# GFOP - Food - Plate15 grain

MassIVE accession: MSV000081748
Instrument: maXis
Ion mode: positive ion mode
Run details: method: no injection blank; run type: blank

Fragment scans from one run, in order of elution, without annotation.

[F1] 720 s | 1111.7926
133.0872 7
195.1240 6
245.2254 10
246.2321 5
263.2346 22
307.2632 100
308.2650 25
309.2747 7
1107.8278 5
1108.1119 5
1108.3325 13
1108.7555 6
1108.8214 9
1109.7655 6

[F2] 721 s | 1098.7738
133.0859 7
149.1305 4
195.1225 5
239.1496 6
245.2261 7
263.2379 16
264.2387 4
307.2643 100
308.2673 17
309.2751 8
310.2825 4
328.2008 3
1096.7460 5
1097.0739 6

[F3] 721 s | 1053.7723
133.0833 5
177.1110 4
195.1250 4
245.2256 5
263.2361 11
307.2631 100
308.2672 17
309.2789 10
310.2867 3
999.6984 4
1049.7494 3
1050.3827 5
1050.6897 3
1053.7854 34

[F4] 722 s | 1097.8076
133.0858 15
161.1341 4
177.1139 6
245.2278 8
263.2370 20
264.2426 6
283.1745 5
307.2628 100
308.2682 21
309.2755 10
351.2881 4
1094.0612 5
1095.0790 4
1097.8097 30

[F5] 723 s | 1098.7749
95.0853 5
133.0875 10
161.1341 5
166.0922 5
245.2242 13
263.2347 17
264.2357 6
281.2440 6
283.1785 7
307.2637 100
308.2627 25
309.2770 12
963.6036 5
1098.7870 66

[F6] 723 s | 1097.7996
133.0856 8
137.1315 5
177.1124 5
195.1215 5
239.1487 5
245.2275 7
263.2348 18
307.2637 100
308.2645 21
309.2731 10
351.2877 7
1094.0873 5
1094.7517 5
1097.8112 33

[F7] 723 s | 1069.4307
89.0608 4
95.0880 4
133.0873 12
161.1332 4
177.1129 3
239.1503 6
245.2252 17
263.2380 14
307.2637 100
308.2651 24
309.2766 6
1066.7109 4
1067.3920 6
1069.4238 45

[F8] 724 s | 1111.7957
133.0876 6
149.1349 7
177.1118 7
239.1508 8
245.2261 8
263.2386 16
307.2635 100
308.2678 17
309.2745 7
1067.1952 6
1107.8254 8
1108.7710 6
1108.8320 7
1109.4554 5

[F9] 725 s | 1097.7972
89.0581 4
123.1145 4
133.0852 7
137.1290 4
177.1145 4
239.1487 6
245.2319 6
263.2354 14
307.2644 100
308.2672 19
309.2744 4
1079.0906 3
1094.0885 5
1097.8083 26

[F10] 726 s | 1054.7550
133.0853 8
177.1136 5
239.1507 6
245.2251 8
263.2378 18
264.2389 6
283.1775 5
307.2627 100
308.2668 25
309.2747 8
1051.3997 5
1052.7256 9
1053.0443 5
1054.7684 63

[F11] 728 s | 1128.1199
89.0579 5
95.0863 5
121.1042 4
133.0877 8
177.1115 6
195.1194 4
245.2230 11
263.2365 12
306.2141 5
307.2641 100
308.2699 14
309.2728 4
351.2853 5
1128.1200 36

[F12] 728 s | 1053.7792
95.0834 5
123.1149 5
133.0876 10
177.1128 6
239.1490 6
245.2244 11
263.2332 15
307.2627 100
308.2639 18
309.2782 10
351.2884 7
1050.0601 6
1050.3966 6
1053.7831 55

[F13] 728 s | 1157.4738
133.0871 5
151.0948 3
166.0919 3
195.1204 3
239.1502 5
245.2249 7
263.2365 17
281.2487 3
307.2635 100
308.2664 17
309.2716 5
351.2891 4
1139.7369 4
1157.4808 24

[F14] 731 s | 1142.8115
89.0608 6
109.1012 2
133.0862 8
177.1089 3
239.1505 3
245.2297 11
263.2372 17
264.2423 2
281.2494 4
283.1683 4
307.2639 100
308.2661 27
309.2798 10
1142.8075 41

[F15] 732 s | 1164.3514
133.0859 7
245.2250 9
246.2326 4
263.2367 7
264.2423 5
307.2634 100
308.2670 22
309.2735 10
1139.7358 6
1140.7164 5
1141.7311 4
1143.1389 3
1162.7902 5
1164.3503 62

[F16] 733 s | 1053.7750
245.2271 9
263.2373 12
264.2429 5
307.2633 100
308.2671 21
309.2770 5
351.2852 5
919.5904 6
920.6020 5
964.6321 5
1050.3933 8
1050.7382 5
1051.0723 5
1053.7821 41

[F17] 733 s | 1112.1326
133.0869 13
137.1330 4
177.1132 7
195.1241 5
239.1471 7
245.2257 8
246.2320 4
263.2360 17
281.2450 4
307.2173 10
307.2638 100
308.2688 24
309.2771 7
1108.3153 5

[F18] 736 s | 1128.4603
111.1190 4
133.0843 12
151.1106 4
177.1087 7
195.1215 5
239.1488 4
263.2378 14
264.2395 5
307.2643 100
308.2657 17
309.2775 7
1126.4716 4
1126.8135 6
1128.4615 51

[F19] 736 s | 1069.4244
133.0836 7
245.2260 13
263.2371 20
283.1746 6
307.2634 100
308.2631 22
309.2773 4
821.6116 6
865.6271 4
1044.0590 6
1066.3971 4
1067.0769 4
1067.7532 8
1069.4216 49

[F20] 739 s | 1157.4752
133.0847 6
177.1125 4
195.1275 3
239.1496 5
245.2289 8
263.2368 17
264.2371 4
281.2481 5
307.2627 100
308.2662 21
309.2760 8
351.2920 5
1139.7484 4
1157.4709 28

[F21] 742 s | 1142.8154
89.0586 9
123.1174 7
133.0856 9
147.1181 4
151.0986 6
245.2237 8
263.2380 26
264.2417 8
307.2635 100
308.2646 28
309.2763 9
1140.8506 5
1141.3087 5
1142.8135 56

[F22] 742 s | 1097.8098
133.0836 7
165.0908 4
177.1117 5
239.1467 4
245.2279 7
263.2375 10
283.1697 5
307.2629 100
308.2652 18
309.2729 7
925.6075 4
1094.0963 5
1095.8086 5
1097.8085 24

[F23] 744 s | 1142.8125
133.0838 6
177.1112 5
245.2271 8
246.2327 5
261.2311 3
263.2391 17
283.1724 3
307.2623 100
308.2660 24
309.2738 7
325.2655 3
1095.6953 4
1140.8336 3
1142.8119 67

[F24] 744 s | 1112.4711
133.0858 7
163.1510 5
193.1573 5
195.1204 7
239.1469 9
245.2281 9
263.2384 17
307.2631 100
308.2651 19
309.2776 8
1014.0138 5
1108.7585 5
1108.8154 6
1109.1116 5

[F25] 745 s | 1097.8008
97.1020 5
133.0864 10
135.1178 4
177.1120 5
245.2256 9
263.2355 21
307.2180 5
307.2645 100
308.2662 24
309.2786 5
1094.4087 4
1094.7357 5
1095.0763 4
1097.8121 33

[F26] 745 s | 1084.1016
133.0868 8
147.1169 5
179.1430 5
195.1202 5
239.1507 6
245.2248 6
263.2379 21
281.2401 5
307.2644 100
308.2662 30
309.2747 7
882.0582 5
1082.4160 6
1084.0999 50

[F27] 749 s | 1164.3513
133.0849 8
245.2282 8
263.2333 15
264.2389 5
307.2636 100
308.2662 16
309.2783 13
351.2912 4
385.2568 4
723.9927 4
1139.7242 7
1140.7306 7
1162.8367 5
1164.3540 66

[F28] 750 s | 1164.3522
133.0877 6
245.2262 11
263.2370 16
264.2409 4
289.2515 4
307.2620 100
308.2664 14
309.2761 4
1113.1367 3
1139.7269 7
1143.1364 5
1143.4717 6
1162.8135 4
1164.3513 86

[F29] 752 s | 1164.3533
133.0867 5
177.1098 4
245.2251 10
263.2370 12
307.2623 100
308.2689 21
309.2785 11
351.2929 4
1139.7252 5
1140.7314 6
1143.1238 4
1162.4768 4
1162.8302 8
1164.3513 73

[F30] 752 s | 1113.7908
89.0601 8
133.0872 8
147.1156 5
165.0893 4
165.1691 4
193.1610 5
239.1534 5
245.2236 10
263.2368 21
283.1754 4
307.2627 100
308.2650 21
309.2781 5
1113.7843 44

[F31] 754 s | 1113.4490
97.1054 4
133.0862 11
161.1291 4
177.1108 5
195.1237 10
239.1510 7
263.2329 16
283.1795 4
307.2624 100
308.2671 25
309.2799 4
321.2337 4
1110.7986 4
1113.4480 62

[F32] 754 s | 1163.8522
123.1157 4
133.0859 14
245.2278 5
263.2357 23
281.2509 6
307.2629 100
308.2675 26
309.2757 8
351.2893 5
363.7529 4
1139.7260 11
1140.7391 6
1142.7892 4
1163.8508 62

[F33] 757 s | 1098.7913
133.0819 4
177.1130 5
179.1439 4
195.1200 4
239.1473 5
245.2269 10
263.2395 16
289.2508 9
306.2074 5
307.2633 100
308.2654 25
309.2741 9
328.2255 4
1098.7762 56

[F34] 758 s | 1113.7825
133.0854 7
195.1258 4
239.1469 7
245.2279 8
263.2357 15
264.2419 8
283.1760 4
306.2106 5
307.2621 100
308.2640 24
309.2764 6
372.2511 4
1111.7538 5
1113.7808 58

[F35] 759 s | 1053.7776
95.0824 6
123.1156 10
133.0846 8
133.1016 6
245.2246 7
263.2370 19
307.2626 100
308.2675 16
309.2751 13
919.6143 7
1050.3939 6
1050.7451 7
1051.0702 7
1053.7731 52

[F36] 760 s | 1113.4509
89.0609 4
95.0839 4
133.0879 6
161.1311 5
239.1460 9
245.2278 5
263.2339 15
307.2197 6
307.2639 100
308.2672 21
309.2767 6
351.2868 4
1014.7044 4
1113.4445 61

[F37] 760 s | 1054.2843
89.0607 6
97.1044 4
133.0878 5
163.1495 4
195.1241 6
245.2233 7
263.2368 19
307.2612 100
308.2658 31
309.2750 9
1029.7056 5
1052.3954 6
1052.7500 7
1054.2859 88

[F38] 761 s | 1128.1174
89.0601 3
133.0875 7
239.1526 4
245.2260 7
263.2389 13
264.2463 5
307.2176 6
307.2623 100
308.2671 22
309.2751 6
351.2945 4
1128.1271 40

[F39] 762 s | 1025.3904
133.0845 13
163.1483 7
195.1216 12
263.2353 19
307.2626 100
308.2646 26
309.2829 9
999.7166 7
1000.3530 7
1021.7128 9
1022.0629 6
1023.3704 10
1023.7002 16
1025.3987 43

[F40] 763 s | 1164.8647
133.0858 9
245.2216 6
263.2358 22
264.2419 6
281.2460 6
307.2625 100
308.2658 21
309.2710 11
1139.7230 6
1140.7544 5
1143.1366 6
1162.3800 4
1162.8176 6
1164.8568 70

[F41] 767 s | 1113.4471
133.0869 16
163.1503 7
177.1157 6
239.1482 8
245.2258 15
263.2350 19
264.2402 4
281.2501 5
283.1788 7
307.2630 100
308.2653 25
309.2740 8
1110.1230 4
1113.4426 52

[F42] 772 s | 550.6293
298.3470 3
550.6295 100

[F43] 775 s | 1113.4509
133.0849 18
195.1251 7
239.1471 6
245.2278 17
263.2348 19
281.2489 8
283.1730 5
307.2638 100
308.2662 27
309.2760 7
1109.7910 5
1110.2789 5
1111.7566 5
1113.4493 60

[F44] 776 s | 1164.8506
133.0848 8
245.2308 7
246.2330 5
263.2374 21
307.2626 100
308.2695 27
309.2787 15
1139.7384 6
1140.7286 6
1141.7213 6
1161.8256 6
1162.8108 7
1163.3224 7
1164.8545 93

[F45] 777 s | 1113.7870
89.0583 7
133.0883 11
163.1458 4
239.1500 5
245.2254 8
246.2283 3
263.2357 20
271.2438 4
281.2505 4
289.2488 5
307.2629 100
308.2672 23
309.2774 13
1113.7819 56

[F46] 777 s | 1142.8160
133.0871 9
239.1424 4
245.2269 13
263.2364 18
281.2472 6
289.2560 4
307.2636 100
308.2650 19
309.2733 6
351.2900 6
1095.6912 4
1096.7076 3
1140.8137 4
1142.8151 52

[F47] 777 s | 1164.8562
133.0853 6
137.1325 4
245.2270 5
263.2374 16
264.2385 5
307.2639 100
308.2647 19
309.2803 7
1139.7146 4
1140.7391 5
1162.1427 4
1162.7885 6
1162.8459 9
1164.8563 66

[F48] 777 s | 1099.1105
89.0620 5
97.1038 8
121.1020 6
133.0839 5
195.1199 7
245.2243 11
263.2393 17
264.2309 5
283.1744 5
307.2633 100
308.2677 35
309.2682 7
351.2867 5
1099.1097 43

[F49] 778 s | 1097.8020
121.1020 5
133.0839 9
177.1150 6
239.1505 8
245.2164 8
263.2358 13
289.2534 4
307.2628 100
308.2669 36
309.2756 5
1093.7402 5
1094.0796 4
1094.7462 6
1097.8059 28

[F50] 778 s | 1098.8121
89.0596 5
95.0856 4
133.0861 10
177.1142 4
195.1195 5
239.1475 5
245.2261 8
263.2371 24
264.2442 7
307.2624 100
308.2665 18
309.2758 7
1096.7614 5
1097.3097 4

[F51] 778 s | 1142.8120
89.0592 4
95.0857 4
133.0864 8
195.1211 6
239.1486 7
245.2215 5
263.2377 19
281.2486 4
307.2627 100
308.2666 28
309.2807 10
1096.7100 5
1140.7798 6
1140.8435 4

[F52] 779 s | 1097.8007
109.1014 4
133.0866 9
165.0919 4
177.1136 4
195.1243 4
245.2239 4
263.2356 15
306.2073 4
307.2635 100
308.2633 19
309.2787 5
1093.7390 4
1094.7556 6
1097.8115 27

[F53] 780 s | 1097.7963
95.0848 4
109.1032 4
133.0856 9
177.1089 4
239.1423 3
245.2248 8
263.2376 14
283.1703 4
307.2629 100
308.2678 29
309.2751 10
395.3079 3
1094.0586 4
1094.4185 5

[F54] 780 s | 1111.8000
133.0854 11
151.0983 4
175.1497 4
239.1484 9
245.2265 6
263.2376 15
307.2639 100
308.2692 25
309.2757 5
328.2300 5
1108.3320 7
1108.8171 7
1109.1099 4
1109.7855 5

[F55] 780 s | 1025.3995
133.0860 13
239.1511 13
263.2384 21
264.2413 7
307.2639 100
308.2655 15
309.2716 7
541.3777 8
585.3936 8
999.6875 7
1023.0485 7
1023.3840 10
1023.7051 14
1025.4011 53

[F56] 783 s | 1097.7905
89.0604 4
123.1190 4
133.0859 10
239.1478 5
245.2289 10
263.2380 13
283.1775 5
307.2622 100
308.2660 21
309.2744 6
1093.7437 6
1094.0792 5
1094.4209 5
1094.7456 4

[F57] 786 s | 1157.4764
89.0592 6
133.0847 7
239.1552 3
245.2261 7
263.2356 13
289.2532 4
307.2631 100
308.2650 28
309.2760 6
1098.4354 4
1098.7783 5
1099.1185 8
1139.7178 3
1157.4749 27

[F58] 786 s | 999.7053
89.0604 5
133.0829 7
239.1510 8
263.2385 12
307.2642 100
308.2642 22
309.2782 6
913.5529 6
914.0459 7
996.0374 13
996.3801 9
996.7203 8
997.0438 9
997.7567 7
